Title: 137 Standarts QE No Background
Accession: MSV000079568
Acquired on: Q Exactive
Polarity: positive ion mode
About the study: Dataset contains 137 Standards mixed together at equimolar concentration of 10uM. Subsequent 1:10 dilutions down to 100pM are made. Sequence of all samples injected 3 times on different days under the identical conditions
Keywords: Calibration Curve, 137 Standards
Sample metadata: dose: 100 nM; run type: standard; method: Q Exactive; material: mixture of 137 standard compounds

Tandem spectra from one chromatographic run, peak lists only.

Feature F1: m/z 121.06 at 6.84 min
79.0549 | 6; 91.0547 | 33; 93.0703 | 100; 107.9871 | 5

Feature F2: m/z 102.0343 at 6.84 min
79.0185 | 100; 84.0530 | 5; 88.0237 | 10; 90.0012 | 6; 91.0015 | 6

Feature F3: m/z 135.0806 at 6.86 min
79.0549 | 31; 89.0598 | 6; 91.0548 | 11; 93.0705 | 40; 95.0495 | 27; 104.0703 | 5; 107.0494 | 52; 107.0858 | 100; 119.8647 | 5; 135.0808 | 83

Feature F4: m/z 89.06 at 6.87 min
77.9994 | 29; 87.0046 | 100

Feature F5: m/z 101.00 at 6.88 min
83.0497 | 100; 89.0025 | 34; 98.0076 | 20

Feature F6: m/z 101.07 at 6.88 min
83.0497 | 100; 89.0025 | 25; 90.0012 | 6; 98.0078 | 11; 101.0714 | 36

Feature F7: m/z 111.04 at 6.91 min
78.9995 | 5; 88.0048 | 100; 93.0703 | 9; 97.0099 | 26

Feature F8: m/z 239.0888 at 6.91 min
83.0860 | 6; 95.0860 | 15; 97.9716 | 4; 104.9920 | 4; 109.1014 | 16; 123.1173 | 7; 129.0228 | 4; 239.0888 | 100

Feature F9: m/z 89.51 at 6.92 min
75.4967 | 7; 77.9994 | 23; 87.0046 | 100

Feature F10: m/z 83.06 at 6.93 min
82.0145 | 6; 83.0498 | 72; 83.0609 | 100

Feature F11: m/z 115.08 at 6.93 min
90.9483 | 4; 97.0652 | 100; 97.1016 | 5

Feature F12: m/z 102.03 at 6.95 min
79.0185 | 100; 84.0530 | 4; 88.0239 | 23; 91.0014 | 5

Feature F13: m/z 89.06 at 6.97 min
77.9994 | 23; 87.0046 | 100

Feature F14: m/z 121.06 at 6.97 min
91.0547 | 31; 93.0703 | 100

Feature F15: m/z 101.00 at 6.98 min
83.0498 | 100; 89.0025 | 36; 90.0012 | 5; 98.0077 | 21

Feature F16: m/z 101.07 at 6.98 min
83.0497 | 100; 89.0024 | 26; 90.0014 | 11; 98.0077 | 15; 99.0065 | 4; 101.0714 | 48

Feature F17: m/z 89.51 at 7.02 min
75.4966 | 6; 77.9993 | 27; 87.0046 | 100

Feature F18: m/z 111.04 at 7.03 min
78.9994 | 5; 88.0048 | 100; 93.0704 | 8; 97.0099 | 33

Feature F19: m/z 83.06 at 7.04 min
80.0349 | 3; 83.0609 | 100

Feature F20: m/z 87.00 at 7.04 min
87.0044 | 11; 87.0446 | 100; 87.0559 | 41; 87.0922 | 6

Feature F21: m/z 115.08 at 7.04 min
79.0546 | 6; 97.0289 | 5; 97.0652 | 100

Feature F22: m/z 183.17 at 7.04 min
95.0859 | 4; 105.0339 | 100; 113.9640 | 21; 131.9744 | 4; 141.9588 | 8; 155.9742 | 4; 159.9690 | 4

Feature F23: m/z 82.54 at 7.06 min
80.0350 | 100; 80.7849 | 24

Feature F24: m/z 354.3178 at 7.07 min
75.0266 | 49; 77.0059 | 53; 79.0217 | 43; 93.0371 | 54; 95.0163 | 95; 117.0732 | 99; 131.0888 | 100; 145.1043 | 19; 147.0834 | 24; 313.2909 | 23

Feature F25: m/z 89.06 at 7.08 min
75.4966 | 4; 77.9993 | 23; 87.0046 | 100

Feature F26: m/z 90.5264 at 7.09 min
78.9995 | 4; 84.9463 | 6; 88.0048 | 100

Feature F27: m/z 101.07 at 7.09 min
83.0497 | 100; 89.0026 | 29; 98.0077 | 10; 101.0714 | 44

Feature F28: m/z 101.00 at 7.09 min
83.0497 | 100; 89.0024 | 44; 90.0013 | 5; 98.0074 | 20

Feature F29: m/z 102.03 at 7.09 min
79.0185 | 100; 84.0530 | 12; 88.0236 | 48; 90.0012 | 14; 91.0012 | 10

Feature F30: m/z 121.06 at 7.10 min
79.0550 | 8; 91.0547 | 24; 93.0704 | 100

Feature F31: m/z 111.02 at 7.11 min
78.9995 | 6; 87.0047 | 5; 88.0048 | 100; 93.0702 | 5; 97.0100 | 36

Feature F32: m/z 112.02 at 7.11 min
88.0047 | 4; 89.0025 | 100; 98.0077 | 41

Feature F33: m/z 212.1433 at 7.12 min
91.0547 | 100; 120.0810 | 16; 181.1012 | 15; 212.1432 | 51

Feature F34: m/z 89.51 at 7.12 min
77.9994 | 27; 87.0046 | 100

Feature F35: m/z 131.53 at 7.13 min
78.9995 | 8; 86.0971 | 7; 87.0048 | 7; 88.0048 | 100; 90.9037 | 14; 97.0100 | 40; 115.9644 | 18; 121.9665 | 31

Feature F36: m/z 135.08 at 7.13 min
79.0549 | 40; 89.0603 | 10; 91.0551 | 8; 93.0704 | 41; 95.0496 | 44; 107.0496 | 90; 107.0858 | 91; 135.0805 | 100

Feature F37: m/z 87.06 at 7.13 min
85.0075 | 100

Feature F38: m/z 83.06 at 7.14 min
78.0386 | 2; 80.0348 | 4; 83.0610 | 100

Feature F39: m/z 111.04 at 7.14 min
78.9993 | 5; 87.0046 | 4; 88.0048 | 100; 93.0704 | 6; 97.0100 | 39

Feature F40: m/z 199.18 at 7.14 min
83.0861 | 28; 100.0761 | 83; 111.1171 | 53; 132.1397 | 4; 199.1811 | 100

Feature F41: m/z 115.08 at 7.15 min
79.0550 | 7; 97.0289 | 5; 97.0653 | 100

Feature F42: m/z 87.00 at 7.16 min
85.0074 | 100

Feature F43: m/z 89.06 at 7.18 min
77.9993 | 23; 87.0046 | 100

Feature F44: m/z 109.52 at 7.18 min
77.9994 | 21; 81.0704 | 4; 85.0072 | 6; 86.0071 | 7; 87.0046 | 100; 96.0099 | 6

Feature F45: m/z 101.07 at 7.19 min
83.0497 | 100; 84.0895 | 4; 89.0024 | 28; 90.0012 | 9; 98.0077 | 17; 99.0065 | 4; 101.0714 | 40

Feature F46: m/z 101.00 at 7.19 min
83.0497 | 100; 89.0025 | 53; 98.0077 | 16

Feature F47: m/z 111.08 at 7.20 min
88.0048 | 100; 93.0704 | 6; 97.0100 | 39; 111.0808 | 13

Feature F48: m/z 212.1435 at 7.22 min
91.0547 | 100; 120.0808 | 12; 181.1008 | 10; 212.1434 | 50

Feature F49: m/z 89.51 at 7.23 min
75.4967 | 7; 77.9993 | 24; 87.0046 | 100

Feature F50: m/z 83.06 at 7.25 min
83.0498 | 62; 83.0610 | 100; 83.0861 | 3

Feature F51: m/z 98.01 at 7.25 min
77.9995 | 18; 87.0046 | 100; 90.9482 | 9; 96.0097 | 5

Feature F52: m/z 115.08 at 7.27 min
79.0548 | 7; 90.9483 | 5; 97.0652 | 100

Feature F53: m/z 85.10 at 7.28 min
84.9603 | 27; 85.0289 | 44; 85.0402 | 9; 85.0654 | 100; 85.0767 | 45

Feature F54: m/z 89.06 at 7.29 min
77.9993 | 25; 87.0046 | 100

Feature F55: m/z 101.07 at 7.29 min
83.0497 | 100; 83.0863 | 5; 89.0024 | 21; 90.0013 | 11; 98.0075 | 11; 101.0713 | 48

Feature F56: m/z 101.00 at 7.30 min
83.0497 | 100; 89.0024 | 58; 90.0012 | 4; 98.0077 | 18

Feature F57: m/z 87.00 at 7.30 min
85.0075 | 100

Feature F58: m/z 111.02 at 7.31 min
78.9994 | 5; 88.0048 | 100; 97.0100 | 33

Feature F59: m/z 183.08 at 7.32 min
105.0339 | 100; 113.9640 | 30; 131.9744 | 6; 141.9588 | 10; 155.9748 | 7; 159.9694 | 5; 177.9563 | 5; 183.0805 | 30

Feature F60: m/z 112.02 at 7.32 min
88.0048 | 8; 89.0025 | 100; 98.0078 | 44

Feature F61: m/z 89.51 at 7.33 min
75.4967 | 5; 77.9993 | 26; 87.0046 | 100

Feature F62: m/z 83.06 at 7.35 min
77.5752 | 2; 83.0609 | 100

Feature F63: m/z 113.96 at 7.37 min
79.0548 | 11; 90.9482 | 100; 91.0011 | 5; 91.0580 | 14; 108.9583 | 6

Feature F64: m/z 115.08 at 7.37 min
79.0549 | 6; 97.0652 | 100; 110.9880 | 5

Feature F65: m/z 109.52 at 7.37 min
77.9994 | 22; 86.0068 | 4; 87.0046 | 100; 96.0099 | 6

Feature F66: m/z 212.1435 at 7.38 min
91.0547 | 100; 120.0809 | 9; 181.1012 | 17; 212.1431 | 46

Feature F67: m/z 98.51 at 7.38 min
77.9994 | 14; 81.0705 | 16; 87.0046 | 100; 90.9483 | 8; 96.0097 | 8

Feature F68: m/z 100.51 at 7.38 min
83.0498 | 36; 83.0861 | 39; 89.0025 | 100; 98.0076 | 44

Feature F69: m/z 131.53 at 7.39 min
86.0970 | 29; 88.0047 | 93; 90.9037 | 42; 97.0100 | 38; 103.9565 | 5; 106.8967 | 6; 113.9641 | 9; 115.9645 | 21; 121.9663 | 100

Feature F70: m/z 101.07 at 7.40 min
83.0497 | 100; 83.0860 | 4; 89.0024 | 43; 90.0012 | 17; 98.0078 | 5; 101.0714 | 57

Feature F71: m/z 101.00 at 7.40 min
83.0497 | 100; 89.0025 | 66; 90.0013 | 15; 98.0078 | 25

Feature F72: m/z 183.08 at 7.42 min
105.0339 | 100; 113.9640 | 35; 131.9743 | 6; 141.9585 | 11; 155.9748 | 8; 159.9690 | 5; 177.9563 | 6; 183.0804 | 29

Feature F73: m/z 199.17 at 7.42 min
83.0862 | 10; 100.0762 | 22; 111.1171 | 100

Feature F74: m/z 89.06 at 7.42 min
77.9993 | 24; 87.0046 | 100

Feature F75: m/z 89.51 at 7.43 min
75.4967 | 5; 77.9993 | 28; 87.0046 | 100

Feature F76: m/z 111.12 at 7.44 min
78.9994 | 4; 88.0048 | 100; 97.0099 | 37

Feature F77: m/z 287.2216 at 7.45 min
83.0861 | 21; 97.1016 | 20; 111.1172 | 100; 255.8614 | 4

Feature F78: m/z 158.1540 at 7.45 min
81.9321 | 2; 94.1234 | 2; 102.0917 | 19; 158.1539 | 100

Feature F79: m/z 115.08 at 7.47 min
97.0653 | 100

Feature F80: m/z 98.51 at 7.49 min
77.9993 | 11; 81.0704 | 13; 87.0046 | 100; 90.9483 | 6; 96.0098 | 8

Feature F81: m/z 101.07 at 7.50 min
83.0497 | 100; 89.0026 | 38; 90.0013 | 17; 98.0077 | 15; 99.0065 | 5; 101.0714 | 60

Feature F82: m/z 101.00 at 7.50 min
83.0498 | 100; 84.0895 | 5; 89.0025 | 72; 90.0012 | 14; 98.0079 | 35

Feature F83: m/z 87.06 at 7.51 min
85.0073 | 100

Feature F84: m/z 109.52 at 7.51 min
77.9993 | 21; 85.0075 | 5; 86.0070 | 5; 87.0046 | 100; 96.0100 | 6

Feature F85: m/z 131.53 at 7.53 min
86.0970 | 26; 88.0048 | 100; 90.9037 | 56; 97.0099 | 35; 113.9642 | 6; 115.9646 | 20; 121.9663 | 84

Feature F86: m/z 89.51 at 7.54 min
77.9993 | 25; 87.0046 | 100

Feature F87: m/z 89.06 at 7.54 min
77.9993 | 26; 87.0046 | 100

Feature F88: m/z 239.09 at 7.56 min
87.0164 | 6; 91.0835 | 6; 95.0858 | 13; 109.1016 | 10; 239.0888 | 100

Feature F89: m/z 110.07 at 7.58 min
77.9993 | 23; 87.0046 | 100; 96.0098 | 6; 110.0715 | 14

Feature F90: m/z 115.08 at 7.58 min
97.0291 | 4; 97.0652 | 100; 107.0784 | 5

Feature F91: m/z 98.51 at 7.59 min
77.9995 | 14; 81.0704 | 11; 87.0046 | 100; 90.9482 | 5; 96.0101 | 6

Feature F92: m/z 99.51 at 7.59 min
78.9996 | 5; 79.0549 | 5; 81.0704 | 21; 83.0860 | 5; 88.0048 | 100; 97.0100 | 36

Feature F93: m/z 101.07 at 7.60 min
83.0497 | 100; 83.0863 | 5; 84.0894 | 6; 89.0026 | 54; 90.0013 | 17; 98.0076 | 26; 101.0714 | 79

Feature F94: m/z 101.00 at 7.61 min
79.9973 | 4; 83.0497 | 100; 89.0025 | 74; 90.0013 | 12; 98.0077 | 30

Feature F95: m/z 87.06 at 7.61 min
85.0072 | 100

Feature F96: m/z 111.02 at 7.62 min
88.0048 | 100; 97.0100 | 44

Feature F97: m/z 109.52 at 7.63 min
77.9994 | 24; 85.0075 | 5; 86.0070 | 7; 87.0046 | 100; 96.0096 | 6

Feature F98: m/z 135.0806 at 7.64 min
77.0392 | 5; 79.0548 | 18; 89.0602 | 5; 91.0547 | 6; 93.0705 | 18; 95.0496 | 43; 107.0496 | 100; 107.0859 | 58; 135.0805 | 86

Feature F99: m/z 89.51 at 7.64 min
75.4967 | 6; 77.9994 | 27; 87.0046 | 100

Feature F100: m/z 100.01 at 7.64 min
82.0737 | 7; 83.0861 | 67; 88.0048 | 100; 89.0025 | 60; 97.0100 | 39; 98.0076 | 20

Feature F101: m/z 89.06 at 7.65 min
77.9994 | 26; 87.0046 | 100

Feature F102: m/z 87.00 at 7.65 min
87.0045 | 7; 87.0446 | 100; 87.0559 | 56; 87.0811 | 8; 87.0923 | 50

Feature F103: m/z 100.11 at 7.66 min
82.0738 | 7; 83.0861 | 63; 88.0049 | 38; 89.0025 | 100; 97.0102 | 14; 98.0077 | 34; 100.1126 | 21

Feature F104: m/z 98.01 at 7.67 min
77.9994 | 14; 87.0046 | 100; 90.9478 | 6; 96.0098 | 10

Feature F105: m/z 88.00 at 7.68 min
77.0018 | 42; 85.0074 | 13; 86.0071 | 100

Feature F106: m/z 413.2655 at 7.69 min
113.9581 | 4; 117.1419 | 5; 154.8095 | 5; 166.1262 | 5; 176.1878 | 5; 189.0152 | 35; 301.1408 | 78; 413.2660 | 100

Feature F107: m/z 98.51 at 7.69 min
77.9994 | 17; 81.0705 | 18; 87.0046 | 100; 90.9482 | 9; 96.0099 | 9

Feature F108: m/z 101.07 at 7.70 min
83.0498 | 96; 83.0862 | 4; 84.0812 | 4; 84.0894 | 4; 89.0025 | 48; 90.0014 | 19; 98.0077 | 32; 99.0064 | 5; 101.0713 | 100

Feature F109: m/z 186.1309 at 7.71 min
75.0268 | 14; 79.0216 | 20; 81.8804 | 9; 93.0371 | 18; 127.0939 | 12; 130.1233 | 13; 145.1044 | 33; 163.1149 | 100; 186.1280 | 14

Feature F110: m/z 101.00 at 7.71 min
83.0497 | 100; 84.0894 | 4; 89.0026 | 95; 90.0013 | 16; 98.0076 | 23

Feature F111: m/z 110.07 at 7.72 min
77.9994 | 24; 87.0046 | 100; 96.0096 | 5; 110.0716 | 16

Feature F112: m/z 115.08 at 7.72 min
97.0653 | 100

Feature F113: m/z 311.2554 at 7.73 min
83.0862 | 6; 120.1044 | 5; 179.0645 | 4; 208.0831 | 4; 209.1164 | 21; 237.1117 | 17; 311.2556 | 100

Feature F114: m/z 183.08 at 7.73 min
105.0339 | 100; 113.9639 | 32; 131.9742 | 7; 141.9587 | 13; 155.9746 | 10; 159.9691 | 6; 177.9565 | 7; 183.0806 | 30

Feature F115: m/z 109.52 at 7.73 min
77.9994 | 23; 85.0076 | 7; 86.0070 | 6; 87.0046 | 100; 96.0095 | 8

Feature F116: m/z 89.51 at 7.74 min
75.4966 | 5; 77.9994 | 22; 87.0046 | 100

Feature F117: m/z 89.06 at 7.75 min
77.9993 | 25; 87.0045 | 100

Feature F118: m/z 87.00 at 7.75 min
87.0046 | 11; 87.0446 | 91; 87.0558 | 58; 87.0922 | 100
